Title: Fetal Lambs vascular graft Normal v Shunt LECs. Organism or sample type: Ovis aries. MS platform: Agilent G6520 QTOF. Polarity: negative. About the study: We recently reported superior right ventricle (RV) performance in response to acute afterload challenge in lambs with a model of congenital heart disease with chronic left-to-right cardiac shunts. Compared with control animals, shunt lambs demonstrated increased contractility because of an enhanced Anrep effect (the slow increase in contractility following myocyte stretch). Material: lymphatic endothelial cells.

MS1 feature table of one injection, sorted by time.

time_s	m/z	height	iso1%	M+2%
1349	412.826	1.4e3	-	-
1350	217.004	2.6e3	-	-
1351	256.900	1.7e3	-	-
1353	194.938	3.5e3	-	-
1353	192.993	2.2e3	-	-
1353	173.959	1.6e3	-	-
1355	294.899	1.4e3	-	-
1358	279.232	2.8e3	-	-
1358	192.891	1.8e3	-	-
1361	807.989	1.3e3	-	-
1362	414.817	1.5e3	-	-
1367	706.994	1.6e3	-	-
1370	414.816	1.4e3	-	-
1371	414.822	1.3e3	-	-
1374	412.828	1.5e3	-	-
1375	279.230	2.7e3	-	-
1376	258.918	2.0e3	-	-
1379	192.992	1.6e3	-	-
1380	256.898	2.2e3	-	-
1380	436.856	1.5e3	35	-
1383	196.879	2.0e3	-	-
1383	436.851	1.5e3	-	-
1383	143.107	1.4e3	-	-
1385	235.014	2.0e3	-	-
1387	210.915	1.6e3	-	-
1388	438.852	1.7e3	-	-
1388	276.945	1.5e3	-	-
1389	176.982	1.5e3	-	-
1392	414.816	1.6e3	-	-
1392	410.847	1.4e3	-	-
1396	193.027	1.5e3	-	-
1396	412.829	1.4e3	-	-
1397	408.859	1.3e3	19	-
1399	256.899	2.2e3	-	-
1400	194.882	1.9e3	-	-
1402	254.900	2.7e3	-	-
1406	192.993	1.8e3	-	-
1407	196.877	1.5e3	-	-
1407	414.819	1.3e3	-	-
1408	174.952	2.9e3	-	-
1412	605.997	1.7e3	-	-
1413	292.888	2.5e3	-	-
1414	193.027	1.5e3	-	-
1417	192.993	1.7e3	-	-
1420	276.943	1.6e3	-	-
1420	416.814	1.3e3	-	-
1422	412.823	1.5e3	-	-
1422	234.920	1.4e3	-	-
1423	414.811	1.4e3	-	-
1423	278.937	1.3e3	-	-
1424	252.903	1.9e3	-	-
1424	233.921	1.4e3	-	-
1425	176.931	1.9e3	-	-
1426	254.901	2.7e3	-	-
1426	438.850	1.7e3	-	-
1426	196.877	1.6e3	-	-
1427	168.836	1.5e3	-	-
1427	412.829	1.5e3	-	-
1429	216.923	1.9e3	-	-
1430	252.905	1.9e3	-	-
1436	192.891	2.1e3	-	-
1437	234.919	1.3e3	-	-
1440	258.919	2.6e3	-	-
1445	176.929	2.0e3	-	-
1449	196.880	1.5e3	-	-
1449	176.979	1.4e3	-	-
1451	336.896	2.7e3	-	-
1451	358.878	1.3e3	-	-
1452	412.831	1.5e3	-	-
1453	310.892	1.4e3	-	-
1455	414.822	1.5e3	-	-
1459	116.962	4.2e3	-	-
1459	171.138	1.4e3	-	-
1465	256.897	1.9e3	-	-
1466	292.891	3.4e3	-	-
1466	414.815	1.5e3	-	-
1467	438.852	1.5e3	-	-
1473	234.921	1.6e3	-	-
1474	780.023	1.5e3	-	-
1475	192.889	2.2e3	-	-
1475	276.941	1.4e3	-	-
1477	279.232	3.0e3	-	-
1481	235.020	1.9e3	-	-
1481	254.955	1.4e3	-	-
1487	436.858	1.5e3	-	-
1489	192.890	1.7e3	-	-
1489	294.892	1.4e3	-	-
1496	414.817	1.5e3	-	-
1500	235.018	2.0e3	-	-
1503	254.901	2.8e3	-	-
1503	234.922	1.7e3	-	-
1506	294.891	1.5e3	-	-
1507	807.989	1.4e3	-	-
1508	192.992	1.6e3	-	-
1509	256.901	1.9e3	-	-
1513	410.850	1.5e3	-	-
1514	192.892	2.0e3	-	-
1518	186.974	1.4e3	-	-
1520	233.043	1.6e3	-	-
1522	438.852	1.8e3	34	77
